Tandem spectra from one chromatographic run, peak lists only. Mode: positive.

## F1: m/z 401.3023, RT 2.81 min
Mz 399.246 Int 100, Mz 398.241 Int 4, Mz 135.116 Int 2, Mz 128.109 Int 3, Mz 123.082 Int 2, Mz 114.094 Int 2, Mz 109.105 Int 4, Mz 107.090 Int 2,
Mz 97.068 Int 4, Mz 95.088 Int 10, Mz 95.051 Int 3, Mz 93.072 Int 8, Mz 91.057 Int 8, Mz 86.063 Int 2, Mz 83.088 Int 5, Mz 83.052 Int 3,
Mz 81.073 Int 12, Mz 80.064 Int 2, Mz 79.057 Int 10

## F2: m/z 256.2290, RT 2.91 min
Mz 256.229 Int 9, Mz 221.190 Int 7, Mz 203.183 Int 9, Mz 201.007 Int 4, Mz 200.118 Int 4, Mz 193.199 Int 7, Mz 192.032 Int 9, Mz 182.000 Int 5,
Mz 180.173 Int 5, Mz 151.113 Int 5, Mz 137.134 Int 5, Mz 137.101 Int 4, Mz 135.120 Int 9, Mz 121.101 Int 5, Mz 119.090 Int 12, Mz 110.106 Int 4,
Mz 109.103 Int 24, Mz 107.089 Int 5, Mz 105.046 Int 6, Mz 97.069 Int 5, Mz 96.091 Int 9, Mz 95.089 Int 100, Mz 93.072 Int 10, Mz 91.057 Int 6,
Mz 85.104 Int 4, Mz 83.087 Int 8, Mz 81.072 Int 88, Mz 79.055 Int 20

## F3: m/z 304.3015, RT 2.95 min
Mz 304.302 Int 15, Mz 212.240 Int 14, Mz 92.060 Int 6, Mz 91.057 Int 100

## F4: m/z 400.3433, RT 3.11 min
Mz 400.344 Int 30, Mz 398.242 Int 85, Mz 341.270 Int 3, Mz 144.103 Int 5, Mz 129.081 Int 2, Mz 86.035 Int 4, Mz 85.031 Int 100, Mz 84.082 Int 4

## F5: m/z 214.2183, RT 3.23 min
Mz 214.218 Int 100, Mz 167.994 Int 5, Mz 163.001 Int 8, Mz 151.152 Int 5, Mz 151.116 Int 5, Mz 150.138 Int 9, Mz 141.976 Int 4, Mz 130.012 Int 7,
Mz 129.048 Int 6, Mz 117.115 Int 4, Mz 111.043 Int 8, Mz 105.071 Int 16, Mz 105.043 Int 5, Mz 102.095 Int 15, Mz 96.091 Int 11, Mz 95.087 Int 8,
Mz 94.078 Int 9, Mz 92.905 Int 6, Mz 81.073 Int 5, Mz 79.054 Int 3

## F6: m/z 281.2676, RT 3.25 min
Mz 263.239 Int 27, Mz 245.231 Int 12, Mz 221.230 Int 5, Mz 212.205 Int 5, Mz 196.205 Int 6, Mz 190.963 Int 5, Mz 161.135 Int 6, Mz 149.136 Int 7,
Mz 147.119 Int 6, Mz 133.101 Int 9, Mz 121.104 Int 11, Mz 119.088 Int 32, Mz 109.103 Int 35, Mz 109.069 Int 7, Mz 107.089 Int 11, Mz 105.072 Int 14,
Mz 105.046 Int 5, Mz 97.105 Int 9, Mz 97.068 Int 12, Mz 96.093 Int 5, Mz 95.088 Int 73, Mz 94.076 Int 6, Mz 93.073 Int 26, Mz 91.056 Int 29,
Mz 86.063 Int 6, Mz 83.088 Int 19, Mz 81.073 Int 100, Mz 79.057 Int 44

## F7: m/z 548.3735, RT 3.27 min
Mz 548.375 Int 16, Mz 546.360 Int 3, Mz 487.281 Int 5, Mz 186.079 Int 2, Mz 185.080 Int 6, Mz 184.075 Int 100, Mz 143.013 Int 2, Mz 125.002 Int 45,
Mz 104.110 Int 18, Mz 98.986 Int 5, Mz 95.088 Int 2, Mz 86.099 Int 45, Mz 81.073 Int 6

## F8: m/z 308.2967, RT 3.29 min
Mz 308.296 Int 56, Mz 292.278 Int 24, Mz 291.268 Int 56, Mz 274.015 Int 37, Mz 256.005 Int 38, Mz 240.955 Int 18, Mz 214.944 Int 46, Mz 206.937 Int 20,
Mz 188.925 Int 54, Mz 186.927 Int 18, Mz 172.936 Int 30, Mz 170.916 Int 25, Mz 156.013 Int 18, Mz 149.983 Int 17, Mz 149.136 Int 16, Mz 137.098 Int 37,
Mz 115.098 Int 26, Mz 109.104 Int 46, Mz 109.070 Int 23, Mz 106.077 Int 22, Mz 95.088 Int 100, Mz 93.072 Int 20, Mz 91.056 Int 58, Mz 85.067 Int 21,
Mz 84.084 Int 29, Mz 83.087 Int 38, Mz 81.073 Int 98, Mz 79.057 Int 50

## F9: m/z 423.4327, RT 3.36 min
Mz 423.433 Int 47, Mz 421.236 Int 7, Mz 406.402 Int 4, Mz 376.259 Int 3, Mz 353.290 Int 3, Mz 350.345 Int 6, Mz 302.196 Int 2, Mz 284.294 Int 20,
Mz 228.240 Int 3, Mz 200.205 Int 3, Mz 195.102 Int 3, Mz 124.125 Int 4, Mz 123.119 Int 32, Mz 122.888 Int 3, Mz 122.098 Int 2, Mz 121.105 Int 3,
Mz 116.067 Int 2, Mz 95.089 Int 5, Mz 88.080 Int 2, Mz 85.087 Int 5, Mz 85.032 Int 30, Mz 84.084 Int 100, Mz 81.073 Int 30, Mz 79.055 Int 5

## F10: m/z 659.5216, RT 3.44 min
Mz 184.075 Int 15, Mz 183.140 Int 7, Mz 173.120 Int 23, Mz 172.135 Int 16, Mz 155.110 Int 15, Mz 135.119 Int 6, Mz 135.082 Int 8, Mz 133.104 Int 6,
Mz 125.098 Int 7, Mz 123.119 Int 15, Mz 121.104 Int 10, Mz 119.088 Int 7, Mz 117.073 Int 7, Mz 111.084 Int 8, Mz 109.104 Int 57, Mz 107.088 Int 17,
Mz 105.073 Int 7, Mz 97.104 Int 8, Mz 97.067 Int 8, Mz 96.091 Int 8, Mz 95.088 Int 65, Mz 93.072 Int 30, Mz 91.057 Int 23, Mz 86.098 Int 7,
Mz 83.088 Int 32, Mz 82.077 Int 6, Mz 81.073 Int 100, Mz 79.057 Int 44

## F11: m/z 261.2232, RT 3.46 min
Mz 261.225 Int 48, Mz 244.218 Int 7, Mz 243.209 Int 12, Mz 219.177 Int 9, Mz 187.151 Int 7, Mz 174.144 Int 6, Mz 173.138 Int 9, Mz 165.132 Int 9,
Mz 153.008 Int 7, Mz 149.137 Int 23, Mz 145.104 Int 19, Mz 135.119 Int 33, Mz 133.104 Int 13, Mz 131.090 Int 15, Mz 121.106 Int 23, Mz 119.087 Int 15,
Mz 109.068 Int 8, Mz 107.089 Int 23, Mz 105.075 Int 14, Mz 105.046 Int 34, Mz 96.053 Int 7, Mz 95.088 Int 23, Mz 95.051 Int 23, Mz 93.073 Int 53,
Mz 91.057 Int 51, Mz 81.073 Int 53, Mz 80.063 Int 6, Mz 79.057 Int 100

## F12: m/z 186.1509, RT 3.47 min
Mz 186.153 Int 7, Mz 169.122 Int 4, Mz 151.110 Int 2, Mz 132.092 Int 3, Mz 125.096 Int 3, Mz 123.976 Int 2, Mz 123.119 Int 10, Mz 123.083 Int 3,
Mz 117.982 Int 3, Mz 116.973 Int 5, Mz 109.109 Int 2, Mz 107.088 Int 6, Mz 105.048 Int 3, Mz 100.081 Int 3, Mz 97.102 Int 3, Mz 96.093 Int 3,
Mz 95.090 Int 6, Mz 93.071 Int 5, Mz 91.056 Int 13, Mz 89.967 Int 2, Mz 83.087 Int 8, Mz 82.075 Int 6, Mz 81.073 Int 100, Mz 80.061 Int 4,
Mz 79.057 Int 29

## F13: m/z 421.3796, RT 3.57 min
Mz 421.379 Int 22, Mz 419.304 Int 5, Mz 376.264 Int 5, Mz 321.153 Int 4, Mz 234.113 Int 4, Mz 205.003 Int 4, Mz 190.964 Int 7, Mz 184.079 Int 8,
Mz 182.156 Int 6, Mz 172.955 Int 4, Mz 157.136 Int 22, Mz 143.992 Int 4, Mz 141.114 Int 9, Mz 140.110 Int 100, Mz 125.000 Int 4, Mz 123.083 Int 11,
Mz 122.098 Int 25, Mz 120.047 Int 4, Mz 112.117 Int 12, Mz 105.072 Int 7, Mz 97.106 Int 12, Mz 97.069 Int 6, Mz 95.089 Int 43, Mz 84.085 Int 10,
Mz 83.090 Int 6, Mz 81.074 Int 18, Mz 80.053 Int 6, Mz 79.058 Int 13

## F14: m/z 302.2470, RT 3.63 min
Mz 302.247 Int 100, Mz 300.244 Int 7, Mz 300.206 Int 5, Mz 285.307 Int 5, Mz 282.164 Int 7, Mz 254.286 Int 4, Mz 245.104 Int 7, Mz 226.083 Int 6,
Mz 224.960 Int 3, Mz 178.126 Int 7, Mz 174.038 Int 3, Mz 171.021 Int 10, Mz 164.035 Int 7, Mz 147.003 Int 12, Mz 100.079 Int 5, Mz 95.084 Int 7,
Mz 91.058 Int 9, Mz 77.042 Int 6

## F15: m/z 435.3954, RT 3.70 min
Mz 435.396 Int 11, Mz 172.154 Int 4, Mz 171.152 Int 37, Mz 155.129 Int 11, Mz 154.126 Int 100, Mz 137.099 Int 6, Mz 136.114 Int 5, Mz 126.130 Int 4,
Mz 121.103 Int 3, Mz 119.088 Int 8, Mz 109.104 Int 17, Mz 95.087 Int 10, Mz 93.072 Int 10, Mz 91.058 Int 8, Mz 83.087 Int 4, Mz 81.072 Int 9,
Mz 79.057 Int 6

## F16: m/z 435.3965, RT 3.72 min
Mz 435.396 Int 18, Mz 433.378 Int 3, Mz 172.158 Int 6, Mz 171.151 Int 38, Mz 160.004 Int 3, Mz 155.127 Int 4, Mz 154.125 Int 100, Mz 137.099 Int 9,
Mz 136.117 Int 5, Mz 127.132 Int 2, Mz 126.129 Int 4, Mz 119.090 Int 12, Mz 109.103 Int 15, Mz 108.085 Int 3, Mz 97.102 Int 3, Mz 95.087 Int 12,
Mz 95.052 Int 3, Mz 93.072 Int 11, Mz 91.057 Int 5, Mz 84.084 Int 3, Mz 82.069 Int 6, Mz 81.073 Int 9, Mz 79.055 Int 5

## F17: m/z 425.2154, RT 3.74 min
Mz 425.216 Int 100, Mz 409.395 Int 10, Mz 366.206 Int 7, Mz 365.195 Int 13, Mz 293.284 Int 6, Mz 293.250 Int 14, Mz 284.745 Int 11, Mz 284.244 Int 8,
Mz 281.137 Int 13, Mz 280.264 Int 9, Mz 256.266 Int 8, Mz 250.267 Int 8, Mz 247.111 Int 6, Mz 246.142 Int 8, Mz 188.037 Int 8, Mz 184.133 Int 10,
Mz 183.798 Int 6, Mz 162.012 Int 8, Mz 132.996 Int 6, Mz 109.103 Int 10, Mz 102.093 Int 6, Mz 95.088 Int 12, Mz 93.072 Int 12, Mz 91.057 Int 10,
Mz 86.098 Int 6, Mz 84.083 Int 19, Mz 81.073 Int 9, Mz 78.969 Int 7

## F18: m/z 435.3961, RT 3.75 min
Mz 435.395 Int 10, Mz 433.372 Int 3, Mz 284.246 Int 3, Mz 256.266 Int 6, Mz 216.050 Int 3, Mz 184.002 Int 3, Mz 176.004 Int 4, Mz 174.013 Int 3,
Mz 172.154 Int 5, Mz 171.153 Int 39, Mz 156.145 Int 3, Mz 155.127 Int 8, Mz 155.102 Int 3, Mz 154.125 Int 100, Mz 137.096 Int 4, Mz 126.127 Int 4,
Mz 125.097 Int 3, Mz 119.087 Int 6, Mz 109.102 Int 14, Mz 108.084 Int 4, Mz 107.089 Int 4, Mz 97.069 Int 4, Mz 95.090 Int 7, Mz 93.073 Int 7,
Mz 85.068 Int 3, Mz 84.087 Int 3, Mz 81.074 Int 9, Mz 79.056 Int 5

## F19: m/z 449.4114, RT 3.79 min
Mz 449.411 Int 8, Mz 441.025 Int 2, Mz 432.384 Int 4, Mz 431.325 Int 2, Mz 266.115 Int 2, Mz 234.126 Int 3, Mz 207.106 Int 2, Mz 190.963 Int 2,
Mz 186.171 Int 3, Mz 185.168 Int 19, Mz 185.129 Int 3, Mz 169.145 Int 12, Mz 168.141 Int 100, Mz 167.146 Int 2, Mz 125.001 Int 2, Mz 123.119 Int 8,
Mz 109.104 Int 3, Mz 107.088 Int 4, Mz 105.073 Int 8, Mz 99.083 Int 3, Mz 95.089 Int 8, Mz 95.054 Int 2, Mz 93.069 Int 2, Mz 88.078 Int 3,
Mz 84.088 Int 3, Mz 81.073 Int 10, Mz 81.038 Int 4, Mz 79.055 Int 6

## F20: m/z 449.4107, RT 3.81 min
Mz 449.412 Int 10, Mz 447.336 Int 6, Mz 447.306 Int 3, Mz 432.390 Int 3, Mz 303.229 Int 3, Mz 273.138 Int 2, Mz 256.265 Int 2, Mz 199.012 Int 2,
Mz 185.168 Int 28, Mz 180.938 Int 3, Mz 169.145 Int 16, Mz 168.141 Int 100, Mz 163.152 Int 2, Mz 150.135 Int 3, Mz 140.146 Int 2, Mz 131.087 Int 6,
Mz 121.104 Int 7, Mz 109.103 Int 4, Mz 97.101 Int 5, Mz 97.009 Int 3, Mz 95.087 Int 11, Mz 93.074 Int 5, Mz 92.057 Int 3, Mz 91.056 Int 5,
Mz 84.088 Int 3, Mz 83.088 Int 3, Mz 82.077 Int 4, Mz 81.072 Int 15

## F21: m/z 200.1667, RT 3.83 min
Mz 200.166 Int 18, Mz 182.124 Int 6, Mz 181.144 Int 6, Mz 171.979 Int 8, Mz 169.134 Int 7, Mz 147.119 Int 11, Mz 136.121 Int 12, Mz 135.083 Int 6,
Mz 133.971 Int 8, Mz 131.975 Int 6, Mz 128.954 Int 12, Mz 123.119 Int 6, Mz 121.101 Int 10, Mz 114.956 Int 8, Mz 108.045 Int 6, Mz 107.954 Int 6,
Mz 105.074 Int 14, Mz 105.047 Int 7, Mz 100.996 Int 6, Mz 98.075 Int 8, Mz 96.091 Int 6, Mz 95.088 Int 60, Mz 94.076 Int 6, Mz 93.072 Int 16,
Mz 83.088 Int 6, Mz 81.072 Int 100, Mz 80.065 Int 8, Mz 79.057 Int 38

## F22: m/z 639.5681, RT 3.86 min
Mz 210.113 Int 17, Mz 202.150 Int 9, Mz 201.149 Int 16, Mz 200.166 Int 18, Mz 192.104 Int 12, Mz 184.075 Int 19, Mz 183.139 Int 16, Mz 165.129 Int 19,
Mz 153.127 Int 16, Mz 137.135 Int 13, Mz 135.119 Int 19, Mz 123.121 Int 15, Mz 109.103 Int 20, Mz 107.090 Int 16, Mz 105.072 Int 10, Mz 105.047 Int 10,
Mz 100.079 Int 8, Mz 97.107 Int 10, Mz 97.067 Int 13, Mz 96.092 Int 10, Mz 95.087 Int 100, Mz 94.082 Int 7, Mz 93.072 Int 32, Mz 86.099 Int 10,
Mz 85.068 Int 19, Mz 83.087 Int 24, Mz 81.073 Int 99, Mz 79.058 Int 42

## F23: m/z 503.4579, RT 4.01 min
Mz 503.457 Int 76, Mz 432.384 Int 15, Mz 431.373 Int 25, Mz 430.368 Int 70, Mz 403.377 Int 4, Mz 402.375 Int 7, Mz 384.365 Int 3, Mz 366.336 Int 6,
Mz 365.332 Int 5, Mz 364.323 Int 30, Mz 319.304 Int 7, Mz 222.150 Int 4, Mz 138.096 Int 6, Mz 124.119 Int 4, Mz 123.119 Int 100, Mz 121.103 Int 5,
Mz 110.063 Int 23, Mz 109.104 Int 10, Mz 107.089 Int 4, Mz 105.074 Int 4, Mz 97.104 Int 5, Mz 96.091 Int 6, Mz 95.088 Int 30, Mz 84.084 Int 28,
Mz 83.088 Int 13, Mz 82.073 Int 7, Mz 81.073 Int 89, Mz 79.057 Int 10

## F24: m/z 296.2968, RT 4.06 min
Mz 296.299 Int 27, Mz 287.156 Int 4, Mz 256.266 Int 100, Mz 254.291 Int 13, Mz 218.074 Int 5, Mz 179.999 Int 4, Mz 172.005 Int 4, Mz 164.150 Int 4,
Mz 152.146 Int 4, Mz 149.129 Int 4, Mz 142.984 Int 4, Mz 130.124 Int 5, Mz 127.981 Int 5, Mz 109.105 Int 5, Mz 107.080 Int 5, Mz 105.046 Int 4,
Mz 103.059 Int 4, Mz 102.090 Int 9, Mz 97.104 Int 9, Mz 96.059 Int 4, Mz 95.088 Int 4, Mz 94.067 Int 4, Mz 89.086 Int 5, Mz 88.080 Int 8,
Mz 86.061 Int 4, Mz 83.090 Int 6, Mz 81.072 Int 14, Mz 79.057 Int 4

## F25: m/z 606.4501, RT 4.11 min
Mz 606.449 Int 12, Mz 588.433 Int 3, Mz 186.081 Int 2, Mz 185.080 Int 6, Mz 184.075 Int 100, Mz 166.066 Int 2, Mz 143.015 Int 3, Mz 125.002 Int 43,
Mz 105.111 Int 2, Mz 104.110 Int 36, Mz 98.987 Int 4, Mz 87.103 Int 4, Mz 86.099 Int 50, Mz 83.087 Int 3

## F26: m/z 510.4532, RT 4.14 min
Mz 510.453 Int 16, Mz 507.483 Int 7, Mz 434.391 Int 5, Mz 367.360 Int 3, Mz 257.274 Int 18, Mz 256.265 Int 94, Mz 241.177 Int 3, Mz 219.140 Int 4,
Mz 187.150 Int 4, Mz 171.152 Int 8, Mz 144.140 Int 3, Mz 144.102 Int 7, Mz 125.063 Int 4, Mz 123.119 Int 12, Mz 123.082 Int 5, Mz 119.085 Int 6,
Mz 116.109 Int 5, Mz 109.105 Int 9, Mz 102.095 Int 8, Mz 97.104 Int 5, Mz 95.090 Int 19, Mz 88.079 Int 20, Mz 88.043 Int 7, Mz 85.032 Int 100,
Mz 83.088 Int 4, Mz 82.074 Int 6, Mz 81.074 Int 11, Mz 79.056 Int 4

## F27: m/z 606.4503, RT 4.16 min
Mz 606.450 Int 16, Mz 588.451 Int 2, Mz 326.306 Int 2, Mz 185.078 Int 6, Mz 184.076 Int 100, Mz 143.012 Int 2, Mz 125.002 Int 36, Mz 104.110 Int 45,
Mz 98.986 Int 3, Mz 95.089 Int 3, Mz 93.073 Int 2, Mz 88.078 Int 3, Mz 87.101 Int 3, Mz 86.099 Int 45, Mz 83.086 Int 2, Mz 81.073 Int 2

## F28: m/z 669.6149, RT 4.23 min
Mz 284.297 Int 30, Mz 228.197 Int 24, Mz 211.170 Int 12, Mz 193.161 Int 10, Mz 184.074 Int 12, Mz 181.161 Int 14, Mz 175.150 Int 15, Mz 163.151 Int 11,
Mz 149.134 Int 7, Mz 135.120 Int 7, Mz 133.104 Int 9, Mz 131.088 Int 12, Mz 123.119 Int 10, Mz 121.105 Int 12, Mz 109.103 Int 32, Mz 107.088 Int 12,
Mz 105.072 Int 7, Mz 105.049 Int 7, Mz 97.104 Int 20, Mz 97.066 Int 14, Mz 96.092 Int 7, Mz 95.088 Int 100, Mz 93.072 Int 36, Mz 91.057 Int 8,
Mz 83.088 Int 45, Mz 82.076 Int 7, Mz 81.073 Int 92, Mz 79.058 Int 31

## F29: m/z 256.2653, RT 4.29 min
Mz 256.265 Int 100, Mz 238.254 Int 1, Mz 225.960 Int 1, Mz 203.967 Int 1, Mz 189.037 Int 1, Mz 186.186 Int 1, Mz 186.002 Int 1, Mz 164.140 Int 1,
Mz 158.995 Int 1, Mz 158.155 Int 1, Mz 158.076 Int 1, Mz 150.994 Int 1, Mz 144.139 Int 3, Mz 121.104 Int 1, Mz 116.107 Int 6, Mz 114.095 Int 2,
Mz 105.075 Int 1, Mz 102.094 Int 10, Mz 99.084 Int 1, Mz 95.086 Int 4, Mz 93.074 Int 1, Mz 91.055 Int 1, Mz 89.082 Int 1, Mz 88.078 Int 24,
Mz 86.061 Int 1, Mz 83.088 Int 2, Mz 83.051 Int 1, Mz 79.058 Int 5

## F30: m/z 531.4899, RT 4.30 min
Mz 531.489 Int 72, Mz 460.415 Int 8, Mz 459.404 Int 19, Mz 458.400 Int 52, Mz 430.408 Int 8, Mz 394.365 Int 4, Mz 393.355 Int 4, Mz 392.351 Int 29,
Mz 347.332 Int 5, Mz 319.336 Int 3, Mz 133.105 Int 3, Mz 124.123 Int 17, Mz 123.119 Int 86, Mz 121.103 Int 3, Mz 119.087 Int 3, Mz 110.108 Int 5,
Mz 110.063 Int 33, Mz 109.102 Int 5, Mz 107.089 Int 5, Mz 105.073 Int 5, Mz 97.104 Int 5, Mz 95.088 Int 28, Mz 93.071 Int 5, Mz 85.087 Int 3,
Mz 84.083 Int 30, Mz 82.067 Int 8, Mz 81.073 Int 100, Mz 79.057 Int 9

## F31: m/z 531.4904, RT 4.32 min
Mz 531.491 Int 75, Mz 460.417 Int 12, Mz 459.401 Int 16, Mz 458.400 Int 65, Mz 430.404 Int 6, Mz 394.373 Int 4, Mz 393.359 Int 10, Mz 392.353 Int 28,
Mz 348.335 Int 3, Mz 133.103 Int 3, Mz 124.123 Int 6, Mz 123.119 Int 100, Mz 123.081 Int 4, Mz 121.103 Int 4, Mz 120.083 Int 4, Mz 110.063 Int 30,
Mz 109.104 Int 8, Mz 109.067 Int 5, Mz 97.103 Int 5, Mz 96.094 Int 3, Mz 95.088 Int 32, Mz 95.051 Int 4, Mz 93.072 Int 4, Mz 84.084 Int 23,
Mz 83.088 Int 6, Mz 82.070 Int 4, Mz 81.073 Int 91, Mz 79.057 Int 10

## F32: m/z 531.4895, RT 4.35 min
Mz 531.489 Int 56, Mz 461.419 Int 6, Mz 460.413 Int 15, Mz 459.403 Int 15, Mz 458.400 Int 59, Mz 440.394 Int 3, Mz 431.407 Int 3, Mz 430.404 Int 4,
Mz 412.392 Int 4, Mz 394.366 Int 5, Mz 393.359 Int 5, Mz 392.354 Int 23, Mz 124.122 Int 9, Mz 123.119 Int 87, Mz 123.084 Int 4, Mz 121.104 Int 5,
Mz 110.062 Int 32, Mz 109.104 Int 12, Mz 97.104 Int 3, Mz 95.088 Int 30, Mz 95.053 Int 3, Mz 93.073 Int 6, Mz 84.084 Int 25, Mz 83.088 Int 5,
Mz 83.017 Int 3, Mz 82.068 Int 10, Mz 81.073 Int 100, Mz 79.058 Int 5

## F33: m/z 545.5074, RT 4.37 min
Mz 545.502 Int 29, Mz 543.494 Int 22, Mz 473.412 Int 7, Mz 472.419 Int 18, Mz 471.415 Int 4, Mz 470.398 Int 16, Mz 406.373 Int 9, Mz 404.358 Int 4,
Mz 184.075 Int 12, Mz 180.177 Int 5, Mz 166.096 Int 5, Mz 125.003 Int 5, Mz 124.123 Int 7, Mz 123.120 Int 100, Mz 123.082 Int 4, Mz 119.088 Int 6,
Mz 110.063 Int 28, Mz 109.104 Int 8, Mz 109.066 Int 4, Mz 107.088 Int 7, Mz 96.094 Int 4, Mz 95.090 Int 18, Mz 86.100 Int 13, Mz 84.084 Int 17,
Mz 83.089 Int 6, Mz 82.069 Int 7, Mz 81.073 Int 64, Mz 79.057 Int 8

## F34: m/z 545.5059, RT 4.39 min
Mz 545.505 Int 44, Mz 543.489 Int 17, Mz 473.418 Int 5, Mz 472.412 Int 21, Mz 471.407 Int 5, Mz 470.401 Int 8, Mz 406.377 Int 4, Mz 404.351 Int 4,
Mz 359.334 Int 5, Mz 194.115 Int 4, Mz 184.075 Int 9, Mz 125.003 Int 3, Mz 124.124 Int 5, Mz 123.120 Int 100, Mz 110.062 Int 29, Mz 109.104 Int 5,
Mz 107.087 Int 5, Mz 102.040 Int 3, Mz 97.103 Int 7, Mz 95.089 Int 21, Mz 94.079 Int 3, Mz 93.073 Int 4, Mz 86.100 Int 10, Mz 84.083 Int 14,
Mz 83.088 Int 5, Mz 82.071 Int 7, Mz 81.073 Int 70, Mz 79.058 Int 3

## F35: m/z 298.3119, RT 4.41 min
Mz 298.314 Int 100, Mz 280.300 Int 3, Mz 261.007 Int 3, Mz 257.151 Int 3, Mz 256.266 Int 33, Mz 240.228 Int 3, Mz 228.238 Int 3, Mz 226.217 Int 3,
Mz 225.950 Int 3, Mz 212.242 Int 2, Mz 198.190 Int 4, Mz 174.003 Int 4, Mz 172.175 Int 4, Mz 158.157 Int 3, Mz 158.095 Int 4, Mz 144.135 Int 4,
Mz 131.127 Int 3, Mz 123.084 Int 6, Mz 119.028 Int 5, Mz 116.104 Int 2, Mz 114.090 Int 2, Mz 102.093 Int 13, Mz 93.058 Int 3, Mz 88.081 Int 2,
Mz 85.107 Int 3, Mz 83.090 Int 8, Mz 81.073 Int 3

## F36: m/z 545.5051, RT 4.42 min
Mz 545.504 Int 68, Mz 543.489 Int 28, Mz 474.423 Int 6, Mz 473.418 Int 9, Mz 472.418 Int 46, Mz 471.398 Int 5, Mz 470.398 Int 13, Mz 406.365 Int 8,
Mz 361.357 Int 6, Mz 194.115 Int 6, Mz 184.076 Int 13, Mz 124.121 Int 4, Mz 124.078 Int 5, Mz 123.119 Int 80, Mz 121.104 Int 5, Mz 110.065 Int 16,
Mz 104.112 Int 6, Mz 97.104 Int 6, Mz 96.093 Int 5, Mz 95.089 Int 21, Mz 93.072 Int 11, Mz 91.056 Int 9, Mz 86.098 Int 5, Mz 84.085 Int 28,
Mz 83.089 Int 8, Mz 82.074 Int 11, Mz 81.073 Int 100, Mz 79.056 Int 9

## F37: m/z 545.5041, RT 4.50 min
Mz 545.504 Int 44, Mz 543.492 Int 9, Mz 474.426 Int 5, Mz 473.421 Int 11, Mz 472.415 Int 34, Mz 470.398 Int 6, Mz 407.369 Int 3, Mz 406.370 Int 6,
Mz 184.077 Int 10, Mz 125.002 Int 3, Mz 124.123 Int 11, Mz 123.119 Int 94, Mz 121.103 Int 5, Mz 119.087 Int 5, Mz 110.061 Int 26, Mz 109.103 Int 7,
Mz 107.089 Int 3, Mz 97.068 Int 3, Mz 95.088 Int 29, Mz 95.053 Int 2, Mz 93.073 Int 6, Mz 86.099 Int 3, Mz 85.086 Int 3, Mz 84.083 Int 33,
Mz 83.088 Int 7, Mz 82.075 Int 8, Mz 81.073 Int 100, Mz 79.056 Int 14

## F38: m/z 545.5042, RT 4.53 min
Mz 545.506 Int 54, Mz 543.488 Int 5, Mz 474.430 Int 7, Mz 473.422 Int 11, Mz 472.419 Int 44, Mz 470.402 Int 8, Mz 408.381 Int 3, Mz 406.370 Int 11,
Mz 184.074 Int 6, Mz 154.085 Int 5, Mz 125.005 Int 4, Mz 124.124 Int 7, Mz 123.119 Int 100, Mz 121.106 Int 4, Mz 111.120 Int 3, Mz 110.063 Int 19,
Mz 109.103 Int 5, Mz 107.088 Int 3, Mz 95.088 Int 30, Mz 93.072 Int 5, Mz 91.056 Int 4, Mz 86.098 Int 5, Mz 85.087 Int 4, Mz 84.084 Int 45,
Mz 83.088 Int 6, Mz 82.072 Int 9, Mz 81.073 Int 88, Mz 79.057 Int 7

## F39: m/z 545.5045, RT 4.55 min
Mz 545.505 Int 43, Mz 543.495 Int 5, Mz 543.447 Int 3, Mz 474.434 Int 6, Mz 473.418 Int 11, Mz 472.415 Int 30, Mz 444.421 Int 4, Mz 406.369 Int 9,
Mz 236.239 Int 4, Mz 184.076 Int 10, Mz 140.144 Int 3, Mz 125.001 Int 5, Mz 124.124 Int 9, Mz 123.119 Int 100, Mz 121.104 Int 4, Mz 110.062 Int 12,
Mz 109.106 Int 4, Mz 97.103 Int 5, Mz 96.088 Int 4, Mz 95.088 Int 24, Mz 93.073 Int 5, Mz 86.099 Int 5, Mz 84.083 Int 28, Mz 83.089 Int 5,
Mz 83.051 Int 3, Mz 82.075 Int 5, Mz 81.072 Int 91, Mz 79.057 Int 13

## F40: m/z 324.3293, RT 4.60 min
Mz 322.323 Int 6, Mz 285.294 Int 13, Mz 284.296 Int 100, Mz 282.287 Int 8, Mz 268.271 Int 4, Mz 267.280 Int 3, Mz 237.060 Int 3, Mz 223.210 Int 3,
Mz 219.943 Int 5, Mz 218.026 Int 3, Mz 214.212 Int 3, Mz 172.005 Int 4, Mz 153.129 Int 3, Mz 148.065 Int 4, Mz 144.131 Int 4, Mz 111.121 Int 4,
Mz 103.095 Int 4, Mz 97.102 Int 3, Mz 97.065 Int 6, Mz 96.097 Int 5, Mz 95.087 Int 12, Mz 91.055 Int 3, Mz 88.077 Int 10, Mz 87.061 Int 4,
Mz 83.088 Int 10, Mz 82.071 Int 5, Mz 81.073 Int 11, Mz 79.057 Int 8

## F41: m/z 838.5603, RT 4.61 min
Mz 185.078 Int 5, Mz 184.075 Int 100, Mz 125.002 Int 15, Mz 86.099 Int 20

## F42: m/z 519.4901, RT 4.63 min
Mz 519.486 Int 35, Mz 517.475 Int 18, Mz 447.410 Int 12, Mz 446.400 Int 30, Mz 445.386 Int 12, Mz 444.390 Int 21, Mz 418.403 Int 7, Mz 380.346 Int 6,
Mz 258.114 Int 7, Mz 238.218 Int 16, Mz 184.075 Int 100, Mz 145.093 Int 6, Mz 144.081 Int 6, Mz 125.003 Int 38, Mz 124.124 Int 14, Mz 123.120 Int 54,
Mz 121.105 Int 7, Mz 110.109 Int 7, Mz 105.075 Int 7, Mz 104.109 Int 25, Mz 97.104 Int 6, Mz 95.090 Int 17, Mz 91.057 Int 6, Mz 86.100 Int 63,
Mz 84.084 Int 23, Mz 83.090 Int 7, Mz 83.052 Int 6, Mz 81.073 Int 70

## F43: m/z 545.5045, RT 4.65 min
Mz 545.504 Int 39, Mz 543.489 Int 5, Mz 475.437 Int 7, Mz 474.430 Int 21, Mz 473.422 Int 12, Mz 472.415 Int 47, Mz 470.394 Int 3, Mz 446.436 Int 3,
Mz 444.421 Int 7, Mz 407.374 Int 4, Mz 406.368 Int 14, Mz 184.076 Int 15, Mz 135.122 Int 5, Mz 125.001 Int 5, Mz 124.120 Int 5, Mz 123.119 Int 96,
Mz 110.063 Int 21, Mz 109.104 Int 5, Mz 97.104 Int 8, Mz 95.088 Int 24, Mz 93.072 Int 8, Mz 86.099 Int 6, Mz 85.103 Int 4, Mz 84.084 Int 35,
Mz 83.088 Int 7, Mz 82.073 Int 7, Mz 81.072 Int 100, Mz 79.057 Int 10

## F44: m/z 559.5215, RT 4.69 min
Mz 559.522 Int 43, Mz 488.438 Int 14, Mz 487.432 Int 15, Mz 486.433 Int 37, Mz 484.411 Int 5, Mz 422.394 Int 5, Mz 421.398 Int 6, Mz 420.381 Int 12,
Mz 216.983 Int 5, Mz 210.188 Int 5, Mz 184.079 Int 5, Mz 166.088 Int 5, Mz 163.153 Int 5, Mz 124.122 Int 5, Mz 123.119 Int 100, Mz 121.105 Int 5,
Mz 110.064 Int 21, Mz 109.104 Int 8, Mz 109.068 Int 5, Mz 107.087 Int 10, Mz 95.087 Int 21, Mz 91.057 Int 7, Mz 86.100 Int 5, Mz 85.087 Int 5,
Mz 84.086 Int 29, Mz 82.072 Int 10, Mz 81.072 Int 90, Mz 79.059 Int 8

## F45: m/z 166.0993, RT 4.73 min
Mz 166.099 Int 13, Mz 142.969 Int 11, Mz 125.090 Int 21, Mz 124.089 Int 100, Mz 102.972 Int 9, Mz 93.075 Int 13, Mz 83.063 Int 22, Mz 78.929 Int 5

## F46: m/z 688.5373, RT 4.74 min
Mz 670.522 Int 4, Mz 508.474 Int 4, Mz 490.461 Int 6, Mz 478.462 Int 3, Mz 264.271 Int 6, Mz 254.250 Int 7, Mz 250.256 Int 6, Mz 238.253 Int 5,
Mz 237.241 Int 13, Mz 236.239 Int 100, Mz 225.244 Int 2, Mz 224.239 Int 23, Mz 185.078 Int 6, Mz 184.076 Int 90, Mz 143.011 Int 2, Mz 135.119 Int 2,
Mz 125.002 Int 24, Mz 109.104 Int 3, Mz 107.088 Int 2, Mz 96.084 Int 3, Mz 93.072 Int 5, Mz 86.099 Int 19, Mz 83.089 Int 4, Mz 82.068 Int 9,
Mz 81.074 Int 9, Mz 79.058 Int 3

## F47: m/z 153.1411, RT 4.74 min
Mz 153.140 Int 100, Mz 125.110 Int 20, Mz 124.122 Int 9, Mz 95.053 Int 10, Mz 84.930 Int 3

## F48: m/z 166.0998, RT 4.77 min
Mz 166.100 Int 25, Mz 142.968 Int 8, Mz 124.090 Int 100, Mz 123.097 Int 6, Mz 95.857 Int 5, Mz 93.073 Int 11, Mz 84.062 Int 15, Mz 83.069 Int 14

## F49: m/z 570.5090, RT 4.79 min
Mz 500.456 Int 9, Mz 498.428 Int 7, Mz 284.297 Int 8, Mz 241.907 Int 7, Mz 226.217 Int 21, Mz 209.209 Int 8, Mz 208.207 Int 100, Mz 196.208 Int 22,
Mz 184.077 Int 39, Mz 181.179 Int 11, Mz 180.176 Int 60, Mz 125.002 Int 27, Mz 123.119 Int 45, Mz 123.086 Int 7, Mz 122.104 Int 7, Mz 110.062 Int 18,
Mz 109.106 Int 15, Mz 107.085 Int 8, Mz 95.088 Int 23, Mz 94.071 Int 7, Mz 93.074 Int 22, Mz 91.057 Int 13, Mz 86.098 Int 27, Mz 84.083 Int 10,
Mz 83.088 Int 11, Mz 82.069 Int 18, Mz 81.072 Int 35, Mz 79.057 Int 20

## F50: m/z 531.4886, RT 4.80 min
Mz 531.492 Int 42, Mz 460.411 Int 6, Mz 459.404 Int 24, Mz 458.402 Int 100, Mz 441.388 Int 5, Mz 440.390 Int 31, Mz 412.392 Int 5, Mz 392.351 Int 8,
Mz 194.122 Int 6, Mz 184.118 Int 4, Mz 180.104 Int 4, Mz 174.090 Int 10, Mz 173.087 Int 16, Mz 161.084 Int 5, Mz 152.069 Int 4, Mz 146.099 Int 8,
Mz 145.093 Int 10, Mz 138.054 Int 5, Mz 124.122 Int 6, Mz 123.119 Int 60, Mz 121.103 Int 12, Mz 109.106 Int 5, Mz 107.090 Int 5, Mz 95.087 Int 17,
Mz 93.074 Int 8, Mz 84.083 Int 12, Mz 81.073 Int 49, Mz 79.056 Int 10

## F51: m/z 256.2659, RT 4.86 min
Mz 256.264 Int 100, Mz 221.176 Int 13, Mz 212.239 Int 8, Mz 102.090 Int 12, Mz 88.079 Int 12, Mz 87.866 Int 4, Mz 81.071 Int 9

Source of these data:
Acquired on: maXis
Run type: pooled QC
Project: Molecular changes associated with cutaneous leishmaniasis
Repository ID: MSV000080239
